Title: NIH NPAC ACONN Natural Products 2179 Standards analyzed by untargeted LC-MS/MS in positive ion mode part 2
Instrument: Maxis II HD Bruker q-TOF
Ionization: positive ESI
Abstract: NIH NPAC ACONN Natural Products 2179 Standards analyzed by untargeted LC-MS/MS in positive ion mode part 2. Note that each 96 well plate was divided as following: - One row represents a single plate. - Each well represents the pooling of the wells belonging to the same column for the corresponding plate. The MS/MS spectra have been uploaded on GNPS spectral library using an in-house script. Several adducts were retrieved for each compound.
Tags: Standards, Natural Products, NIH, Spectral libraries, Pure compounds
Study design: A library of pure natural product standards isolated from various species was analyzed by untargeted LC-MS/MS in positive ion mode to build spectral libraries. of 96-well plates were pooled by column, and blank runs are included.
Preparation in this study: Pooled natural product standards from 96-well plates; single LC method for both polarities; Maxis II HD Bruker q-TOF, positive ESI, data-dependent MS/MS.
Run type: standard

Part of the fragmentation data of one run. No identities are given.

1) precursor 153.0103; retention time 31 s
strong (>30%): 78.997 97.009 110.019 140.980 141.018
medium (5-30%): 101.013 104.997 108.991 118.018 122.970

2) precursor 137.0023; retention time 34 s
strong (>30%): 86.991 95.009 95.998 104.014
medium (5-30%): 77.986 86.003 87.997 97.001 107.000 116.007

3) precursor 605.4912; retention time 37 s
strong (>30%): 152.947 170.958 545.487
medium (5-30%): 155.934 188.967 247.931 545.991 546.483 565.968 575.484

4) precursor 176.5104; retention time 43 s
strong (>30%): 95.009 104.014 116.006
medium (5-30%): 76.996 86.003 86.993 96.005 107.001 125.011 146.008

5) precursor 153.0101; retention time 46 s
strong (>30%): 78.995 97.007 101.015 141.017
medium (5-30%): 90.977 104.994 110.019 123.008 139.001 140.982

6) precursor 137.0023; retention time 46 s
strong (>30%): 86.003 86.993 95.009 95.999 104.015
medium (5-30%): 77.985 78.985 87.928 95.948 116.005

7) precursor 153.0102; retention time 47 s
strong (>30%): 97.008 101.014 104.994 123.009 140.982
medium (5-30%): 78.996 109.010 110.019 139.001 141.016

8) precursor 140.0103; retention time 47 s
strong (>30%): 78.997 97.008 99.006
medium (5-30%): 80.991 90.980 93.013 124.967 134.958 137.028 140.013

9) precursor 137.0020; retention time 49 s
strong (>30%): 86.002 86.992 95.009 95.997 104.014
medium (5-30%): 77.987 87.999 99.005 105.014 116.005

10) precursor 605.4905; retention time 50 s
strong (>30%): 152.947 170.959 545.488 575.491
medium (5-30%): 137.924 155.935 188.969 545.987 546.490 565.960

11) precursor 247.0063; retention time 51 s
strong (>30%): 143.012 159.008 171.907 186.930 187.002
medium (5-30%): 125.003 140.995 143.983 168.918 168.992

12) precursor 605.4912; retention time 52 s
strong (>30%): 152.948 170.958 545.491
medium (5-30%): 137.922 155.935 173.945 188.967 545.989 546.490 575.491
